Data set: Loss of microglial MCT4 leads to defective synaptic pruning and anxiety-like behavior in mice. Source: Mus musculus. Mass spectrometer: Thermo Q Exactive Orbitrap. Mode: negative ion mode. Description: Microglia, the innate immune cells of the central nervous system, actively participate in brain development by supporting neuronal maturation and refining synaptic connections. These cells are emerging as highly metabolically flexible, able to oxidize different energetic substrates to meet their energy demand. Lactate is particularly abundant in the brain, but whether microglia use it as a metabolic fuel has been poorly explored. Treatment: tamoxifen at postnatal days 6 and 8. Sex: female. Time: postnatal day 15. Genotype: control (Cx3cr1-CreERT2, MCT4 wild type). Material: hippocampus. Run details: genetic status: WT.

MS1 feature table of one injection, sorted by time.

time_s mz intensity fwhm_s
176 224.057 5.7e3 3
176 122.054 5.7e3 10
176 210.041 5.7e3 5
176 173.057 5.5e3 9
176 149.082 5.4e3 6
176 156.019 5.2e3 4
176 191.093 4.8e3 5
176 99.007 4.6e3 4
176 203.056 4.4e3 6
176 417.340 7.0e4 4
176 357.280 3.5e4 2
176 729.625 3.5e4 2
176 747.518 3.1e4 8
176 65.060 2.9e4 2
176 495.317 1.6e4 2
176 313.191 1.5e4 2
176 323.220 1.5e4 1
176 561.436 1.2e4 1
176 556.304 1.2e4 4
176 337.235 8.5e3 1
176 766.541 8.1e3 8
176 243.099 7.6e3 14
176 226.084 7.4e3 5
176 195.067 6.5e3 6
176 199.097 6.4e3 14
176 213.077 5.5e3 10
176 395.292 4.5e3 4
177 117.019 6.3e4 13
177 291.209 1.9e4 2
177 79.016 1.0e4 12
177 228.088 8.6e3 18
177 194.046 7.5e3 6
177 107.995 7.3e3 11
177 229.084 6.7e3 17
177 204.052 6.5e3 5
177 160.038 5.2e3 8
177 215.068 4.5e3 5
177 105.008 4.3e3 5
177 107.011 3.2e4 6
177 80.000 3.1e4 6
177 103.016 2.9e4 7
178 127.075 4.4e3 3
178 121.028 2.9e4 7
178 109.998 6.8e3 9
178 135.038 5.3e3 9
178 99.044 5.0e3 3
179 443.356 2.6e4 2
179 755.640 2.1e4 2
179 271.119 4.7e3 4
179 317.225 4.6e4 2
179 563.504 4.1e4 2
179 67.950 1.7e4 2
179 70.312 1.5e4 2
179 521.333 1.1e4 2
179 349.235 8.0e3 2
179 105.032 7.1e3 11
179 165.019 6.8e3 16
179 187.025 6.1e3 10
179 264.100 6.0e3 10
179 363.250 5.9e3 3
179 241.084 5.1e3 3
179 241.120 4.7e3 12
180 524.278 1.6e4 11
180 128.011 1.5e4 3
180 106.043 1.3e4 11
180 528.273 9.5e3 6
180 82.016 8.4e3 12
180 215.104 6.7e3 8
180 126.029 6.5e3 4
180 149.082 6.3e3 3
180 91.012 6.1e3 4
180 176.093 6.0e3 12
180 131.060 5.7e3 5
180 192.077 4.5e3 5
180 96.008 1.4e4 13
180 766.540 8.0e3 10
180 149.993 6.1e3 18
180 243.087 5.4e3 8
180 844.605 5.2e3 5
180 235.073 4.9e3 4
180 450.295 4.9e3 7
180 125.023 4.2e3 3
182 125.899 8.9e3 21
182 392.320 8.4e3 19
182 239.059 8.2e3 3
182 241.108 7.4e3 11
182 689.581 7.1e3 23
182 528.309 5.4e3 4
182 790.559 4.8e3 3
183 742.538 7.4e3 5
183 121.028 4.5e4 7
183 417.322 1.4e4 2
183 393.277 1.4e4 2
183 403.306 1.0e4 2
183 116.971 6.9e3 4
183 375.325 6.2e3 30
183 297.243 6.1e3 6
183 365.288 5.9e3 12
183 136.990 4.9e3 3
183 115.002 4.9e3 5
